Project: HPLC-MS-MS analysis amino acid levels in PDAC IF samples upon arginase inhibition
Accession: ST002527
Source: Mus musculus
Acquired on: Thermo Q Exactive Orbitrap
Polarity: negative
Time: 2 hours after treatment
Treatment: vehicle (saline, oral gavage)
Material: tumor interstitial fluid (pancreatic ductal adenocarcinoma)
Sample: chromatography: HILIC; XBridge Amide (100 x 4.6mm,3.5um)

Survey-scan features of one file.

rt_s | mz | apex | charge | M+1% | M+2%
647 | 228.0644 | 3.6e4 | - | - | -
647 | 119.0729 | 2.4e4 | - | - | -
647 | 121.9997 | 1.9e4 | - | - | -
650 | 74.0249 | 6.5e5 | - | - | -
650 | 154.9283 | 3.1e4 | - | - | -
652 | 135.0299 | 5.7e4 | - | - | -
652 | 202.9875 | 3.1e4 | - | - | -
652 | 133.0195 | 2.6e4 | - | - | -
652 | 213.9444 | 2.0e4 | - | - | -
653 | 74.0330 | 1.6e4 | - | - | -
656 | 156.9853 | 3.5e4 | - | - | -
656 | 89.0373 | 3.2e4 | - | - | -
656 | 169.0467 | 2.7e4 | - | - | -
656 | 141.0378 | 2.4e4 | - | - | -
656 | 133.0103 | 2.1e4 | - | - | -
656 | 96.9664 | 1.8e4 | - | - | -
658 | 121.0140 | 2.4e4 | - | - | -
658 | 220.0325 | 2.1e4 | - | - | -
658 | 280.0357 | 1.9e4 | - | - | -
658 | 257.2397 | 1.7e4 | - | - | -
658 | 277.1810 | 1.6e4 | - | - | -
659 | 125.9001 | 4.7e4 | - | - | -
659 | 140.9561 | 4.6e4 | - | - | -
659 | 140.9865 | 3.5e4 | - | - | -
659 | 356.1040 | 1.9e4 | - | - | -
661 | 141.0118 | 1.3e5 | - | - | -
661 | 218.0354 | 6.5e4 | - | - | -
661 | 218.1115 | 2.0e4 | - | - | -
664 | 74.0249 | 6.8e5 | - | - | -
664 | 113.0551 | 4.2e4 | - | - | -
665 | 90.0279 | 7.5e5 | - | - | -
665 | 314.9803 | 4.0e4 | - | - | -
665 | 60.0199 | 3.1e4 | - | - | -
665 | 294.9417 | 2.3e4 | - | - | -
665 | 121.0131 | 1.9e4 | - | - | -
665 | 180.9411 | 1.9e4 | - | - | -
665 | 130.0914 | 1.8e4 | - | - | -
667 | 142.9986 | 1.5e5 | - | - | -
667 | 122.0248 | 5.4e4 | - | - | -
667 | 86.0000 | 5.3e4 | - | - | -
